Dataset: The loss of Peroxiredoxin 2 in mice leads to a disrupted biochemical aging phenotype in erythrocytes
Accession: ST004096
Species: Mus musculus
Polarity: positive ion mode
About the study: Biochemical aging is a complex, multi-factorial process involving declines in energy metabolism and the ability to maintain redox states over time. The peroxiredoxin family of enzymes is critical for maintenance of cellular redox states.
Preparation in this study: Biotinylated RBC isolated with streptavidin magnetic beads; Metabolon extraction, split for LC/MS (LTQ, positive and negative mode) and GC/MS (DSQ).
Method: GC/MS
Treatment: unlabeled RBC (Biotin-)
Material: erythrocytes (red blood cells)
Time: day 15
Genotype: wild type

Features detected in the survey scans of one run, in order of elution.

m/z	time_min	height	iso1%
71.8	16.79	8.4e4	-
327.8	16.79	6.4e4	-
146.7	16.79	2.6e5	-
103.2	16.79	6.8e4	-
284.1	16.79	6.1e4	-
197.1	16.79	5.8e4	-
221.8	16.80	5.9e4	-
280.3	16.80	1.4e5	-
223.1	16.81	7.2e4	-
204.8	16.81	1.0e5	-
146.1	16.81	9.8e4	-
178.1	16.81	7.2e4	-
96.7	16.81	6.0e4	-
134.6	16.82	6.0e4	-
280.5	16.82	1.8e5	-
72.0	16.82	8.3e4	-
340.4	16.82	1.5e5	-
268.3	16.82	6.8e4	-
177.3	16.82	6.1e4	-
237.1	16.83	5.8e4	-
77.0	16.83	1.1e5	-
204.1	16.83	7.7e4	-
192.1	16.84	1.2e5	-
430.5	16.84	5.8e4	-
268.0	16.85	6.3e4	-
265.1	16.85	1.4e5	-
250.2	16.85	5.9e4	-
355.1	16.86	1.6e5	36
339.6	16.86	7.1e4	-
264.7	16.86	6.4e4	-
326.6	16.86	9.9e4	-
205.5	16.87	1.5e5	-
279.4	16.87	7.8e4	-
324.7	16.87	9.3e4	-
190.5	16.87	8.8e4	-
135.3	16.87	6.0e4	-
160.9	16.87	5.9e4	-
204.7	16.87	8.7e4	-
131.1	16.87	7.8e4	-
119.0	16.87	7.4e4	-
356.5	16.87	7.4e4	-
328.0	16.88	7.4e4	-
401.2	16.88	6.3e4	42
179.0	16.89	6.1e4	-
176.1	16.89	5.8e4	-
415.1	16.89	9.7e4	-
222.0	16.89	8.6e4	-
489.4	16.89	5.8e4	-
210.2	16.90	7.6e4	-
253.1	16.90	6.8e4	-
116.4	16.90	6.1e4	-
71.8	16.90	6.1e4	-
428.9	16.90	9.2e4	42
203.0	16.90	6.1e4	-
295.2	16.90	5.8e4	-
146.5	16.91	1.2e5	-
249.0	16.91	1.0e5	-
163.1	16.92	7.0e4	-
71.2	16.92	6.9e4	-
135.1	16.92	9.0e4	-
133.8	16.92	7.4e4	-
59.1	16.92	8.3e4	-
220.5	16.92	8.1e4	-
71.8	16.92	6.4e4	-
194.1	16.93	6.4e4	-
266.1	16.93	7.2e4	-
279.9	16.94	5.9e4	-
205.1	16.95	1.5e5	-
115.0	16.95	6.3e4	-
415.2	16.95	1.0e5	-
326.2	16.95	7.9e4	-
266.6	16.95	9.4e4	-
204.2	16.95	6.3e4	-
71.2	16.95	5.8e4	-
163.1	16.95	5.8e4	-
74.1	16.96	2.0e5	-
131.2	16.96	6.5e4	-
280.3	16.96	9.3e4	-
132.4	16.96	7.5e4	-
204.5	16.97	8.1e4	-
131.0	16.97	7.0e4	-
249.5	16.97	6.1e4	-
145.1	16.97	6.0e4	-
148.1	16.97	1.2e5	-
356.8	16.97	7.6e4	-
146.4	16.98	1.3e5	-
95.4	16.98	7.9e4	-
430.2	16.98	7.5e4	41
430.1	16.98	1.0e5	-
190.4	16.99	1.3e5	-
197.2	16.99	5.9e4	-
342.1	16.99	1.1e5	-
205.0	17.00	1.3e5	-
116.9	17.00	6.5e4	-
71.7	17.00	6.3e4	-
340.0	17.00	7.8e4	-
220.6	17.00	6.0e4	-
72.4	17.00	2.4e5	-
149.1	17.00	1.1e5	-
96.7	17.00	8.6e4	15
194.1	17.00	8.1e4	-
284.1	17.00	7.4e4	-
268.1	17.00	6.4e4	-
344.1	17.01	6.0e4	-
399.1	17.01	5.8e4	-
279.6	17.01	7.0e4	-
134.8	17.02	9.8e4	-
133.0	17.02	2.4e5	-
340.4	17.02	8.3e4	-
324.5	17.02	6.5e4	-
119.1	17.03	8.8e4	-
192.1	17.04	1.2e5	-
251.1	17.04	6.4e4	-
204.7	17.04	1.2e5	-
249.1	17.04	1.1e5	-
205.4	17.05	1.7e5	-
401.1	17.05	7.6e4	-
134.9	17.06	1.0e5	-
163.0	17.06	6.8e4	-
342.0	17.07	2.2e5	-
148.3	17.07	1.2e5	-
503.2	17.07	6.3e4	-
325.1	17.07	1.5e5	-
431.2	17.07	7.3e4	-
165.0	17.07	6.4e4	-
55.2	17.08	7.7e4	-
117.0	17.08	6.3e4	-
279.8	17.08	7.7e4	-
71.8	17.08	6.3e4	-
311.3	17.09	8.1e4	-
195.1	17.09	6.3e4	-
266.1	17.09	6.0e4	-
95.8	17.09	1.6e5	-
203.9	17.09	6.3e4	-
204.8	17.10	9.3e4	-
134.1	17.10	6.4e4	-
132.1	17.10	7.2e4	-
78.1	17.10	6.9e4	-
119.2	17.11	9.5e4	-
354.6	17.11	6.2e4	-
72.3	17.12	1.6e5	-
135.1	17.12	1.2e5	-
146.3	17.13	1.1e5	-
190.2	17.14	8.1e4	-
279.9	17.14	1.1e5	-
280.4	17.14	1.1e5	-
266.4	17.14	7.2e4	-
356.3	17.15	9.7e4	-
205.1	17.15	1.4e5	-
149.2	17.15	1.3e5	-
210.2	17.16	6.2e4	-
177.0	17.17	1.1e5	-
131.1	17.17	8.3e4	-
340.2	17.17	7.6e4	-
71.5	17.17	9.5e4	-
251.8	17.17	5.9e4	-
78.2	17.17	8.5e4	-
91.1	17.17	5.9e4	-
284.1	17.19	6.8e4	-
251.1	17.19	6.6e4	-
133.9	17.19	6.5e4	-
326.0	17.19	9.1e4	-
163.1	17.19	8.9e4	-
204.4	17.19	8.1e4	-
343.2	17.19	7.9e4	-
489.2	17.19	7.0e4	-
95.1	17.19	6.9e4	-
132.4	17.20	1.0e5	-
268.0	17.20	8.5e4	-
265.3	17.20	1.2e5	-
117.1	17.20	6.7e4	-
145.4	17.21	9.9e4	-
253.0	17.21	6.2e4	-
205.5	17.21	1.6e5	-
197.2	17.22	5.9e4	-
59.1	17.22	9.8e4	-
219.2	17.22	7.3e4	-
400.8	17.23	6.4e4	-
72.4	17.24	2.2e5	-
194.1	17.24	5.9e4	-
190.5	17.24	1.1e5	-
116.4	17.24	6.2e4	-
145.0	17.25	6.3e4	-
177.3	17.25	6.8e4	-
72.1	17.26	9.4e4	-
57.2	17.26	7.8e4	-
210.2	17.26	7.2e4	-
189.3	17.26	6.0e4	-
193.1	17.27	2.3e5	-
265.1	17.27	1.5e5	-
148.1	17.27	1.2e5	-
326.2	17.27	7.7e4	-
284.1	17.27	6.8e4	-
248.9	17.27	8.1e4	-
77.1	17.27	7.0e4	-
204.0	17.27	6.6e4	-
279.8	17.27	9.9e4	-
280.5	17.28	1.7e5	-
146.4	17.28	1.1e5	-
428.8	17.28	1.3e5	-
146.0	17.28	8.2e4	-
249.1	17.29	9.7e4	-
204.5	17.29	8.4e4	-
269.1	17.29	7.3e4	-
135.0	17.29	7.5e4	-
192.1	17.30	1.5e5	-
220.6	17.30	6.8e4	-
251.1	17.30	8.0e4	-
415.1	17.31	1.2e5	-
328.0	17.32	7.4e4	-
176.3	17.32	5.9e4	-
283.1	17.32	1.8e5	-
295.1	17.32	8.0e4	-
416.2	17.32	5.9e4	-
401.0	17.33	7.1e4	-
97.0	17.34	7.8e4	-
55.1	17.34	7.4e4	-
194.2	17.34	6.9e4	-
145.1	17.34	6.3e4	-
264.9	17.34	8.6e4	-
431.2	17.34	6.0e4	38
344.1	17.34	5.9e4	-
415.2	17.35	1.2e5	-
148.1	17.35	9.9e4	-
356.1	17.35	8.9e4	-
204.0	17.35	6.3e4	-
205.0	17.35	1.4e5	-
283.3	17.36	1.2e5	-
146.2	17.36	9.7e4	-
117.1	17.36	6.7e4	-
203.3	17.36	6.6e4	-
72.4	17.36	1.9e5	-
340.6	17.37	1.3e5	-
134.1	17.37	7.6e4	-
339.2	17.37	6.2e4	-
71.8	17.38	8.0e4	-
268.9	17.38	5.8e4	-
311.3	17.39	2.7e5	-
103.0	17.39	6.8e4	-
204.0	17.39	6.3e4	-
312.5	17.39	1.0e5	-
340.0	17.39	8.8e4	-
114.9	17.39	8.0e4	-
210.1	17.39	7.0e4	-
135.1	17.39	1.1e5	-
266.1	17.39	7.5e4	-
129.1	17.40	1.1e5	-
311.0	17.40	1.0e5	-
280.4	17.40	9.3e4	-
312.2	17.40	1.1e5	-
131.1	17.41	1.1e5	-
401.1	17.41	6.6e4	-
428.2	17.41	6.1e4	-
268.1	17.41	9.0e4	-
71.3	17.41	7.0e4	-
194.1	17.41	6.7e4	-
149.1	17.42	8.1e4	-
77.1	17.42	6.7e4	-
344.1	17.42	6.1e4	-
96.6	17.42	1.2e5	-
148.0	17.43	7.2e4	-
205.9	17.44	2.0e5	-
72.3	17.44	2.0e5	-
280.4	17.44	9.0e4	-
415.4	17.45	1.0e5	-
327.2	17.45	8.5e4	-
356.1	17.45	9.2e4	-
117.1	17.45	6.5e4	-
78.1	17.46	9.4e4	-
430.2	17.46	7.9e4	-
119.1	17.46	7.6e4	-
55.1	17.46	7.3e4	-
146.6	17.46	2.0e5	-
223.0	17.46	5.8e4	-
295.0	17.46	9.7e4	-
266.1	17.47	6.7e4	-
96.5	17.47	8.4e4	-
97.1	17.47	6.6e4	-
146.0	17.48	9.7e4	-
253.2	17.48	8.2e4	-
431.1	17.48	7.0e4	-
251.2	17.48	6.9e4	-
206.0	17.49	2.2e5	-
148.1	17.49	1.3e5	-
204.4	17.49	1.1e5	-
78.1	17.49	6.1e4	-
219.1	17.49	5.9e4	-
132.2	17.49	5.8e4	-
222.2	17.49	6.4e4	-
328.1	17.50	8.1e4	-
416.0	17.50	6.1e4	-
343.0	17.50	1.2e5	-
221.1	17.51	1.7e5	-
95.5	17.51	9.2e4	-
133.1	17.51	2.4e5	-
97.0	17.52	9.8e4	-
210.1	17.52	8.9e4	-
103.1	17.52	7.9e4	-
131.2	17.52	7.1e4	-
134.1	17.52	6.3e4	-
205.3	17.53	1.1e5	-
190.7	17.53	1.4e5	-
72.4	17.53	1.8e5	-
279.8	17.53	8.9e4	-
265.1	17.54	1.3e5	-
117.1	17.54	5.9e4	-
283.1	17.54	1.6e5	-
249.2	17.54	8.1e4	-
71.2	17.54	6.5e4	-
340.3	17.55	1.1e5	-
146.2	17.55	8.6e4	-
132.8	17.56	1.9e5	-
163.1	17.56	8.7e4	-
149.2	17.56	9.4e4	-
220.8	17.56	1.2e5	-
55.2	17.56	7.7e4	-
77.0	17.56	6.5e4	-
96.6	17.57	1.0e5	-
131.1	17.57	7.3e4	-
205.8	17.57	2.1e5	-
253.1	17.57	7.2e4	-
430.1	17.57	7.0e4	-
59.1	17.58	1.1e5	-
96.9	17.59	6.9e4	-
179.1	17.59	7.6e4	-
339.1	17.59	7.3e4	-
344.1	17.59	6.4e4	-
132.8	17.60	1.5e5	-
192.2	17.60	1.3e5	-
399.2	17.60	6.6e4	-
339.9	17.60	6.0e4	-
120.3	17.61	6.5e4	-
71.8	17.61	9.0e4	-
145.9	17.61	7.6e4	-
57.2	17.61	7.1e4	-
340.6	17.62	1.7e5	-
204.2	17.62	7.0e4	-
145.4	17.62	6.9e4	-
295.1	17.62	6.1e4	-
117.1	17.63	6.3e4	-
429.2	17.63	1.7e5	-
134.5	17.63	9.8e4	-
223.2	17.63	5.8e4	-
132.0	17.63	7.0e4	-
130.8	17.63	6.3e4	-
416.0	17.64	8.0e4	-
342.9	17.64	7.4e4	-
355.1	17.64	1.8e5	-
268.3	17.64	6.1e4	-
146.7	17.65	2.5e5	-
195.2	17.65	6.6e4	-
87.1	17.65	5.9e4	-
431.1	17.66	6.6e4	-
280.0	17.66	8.4e4	-
77.1	17.66	8.0e4	-
325.1	17.66	1.8e5	-
76.8	17.66	7.5e4	-
115.0	17.66	6.9e4	-
279.3	17.66	6.1e4	-
205.6	17.67	1.8e5	-
66.1	17.67	6.7e4	-
133.0	17.67	1.8e5	-
209.9	17.68	5.8e4	-
401.1	17.68	9.2e4	31
134.7	17.68	7.7e4	-
253.2	17.68	6.9e4	-
399.0	17.68	6.4e4	-
429.4	17.68	9.5e4	-
190.4	17.69	1.2e5	-
324.9	17.70	2.0e5	-
132.5	17.70	1.7e5	-
295.2	17.70	7.2e4	-
95.6	17.70	1.1e5	-
195.2	17.70	6.1e4	-
145.8	17.70	6.0e4	-
431.3	17.71	6.5e4	-
266.2	17.71	6.3e4	-
55.2	17.71	1.1e5	-
342.9	17.71	7.5e4	-
117.1	17.71	7.1e4	-
205.2	17.72	1.6e5	-
356.3	17.72	8.1e4	-
251.2	17.72	7.1e4	-
264.7	17.72	8.2e4	-
96.9	17.72	7.6e4	-
165.0	17.72	7.2e4	-
222.3	17.73	7.8e4	-
220.6	17.73	7.2e4	-
148.5	17.73	8.3e4	-
265.4	17.73	8.1e4	-
204.1	17.74	9.0e4	-
103.0	17.74	7.0e4	-
415.2	17.75	9.0e4	-
163.0	17.76	5.8e4	-
326.5	17.77	1.0e5	-
119.0	17.77	8.7e4	-
146.0	17.77	7.4e4	-
131.0	17.77	7.0e4	-
221.1	17.77	1.6e5	-
192.3	17.77	7.6e4	-
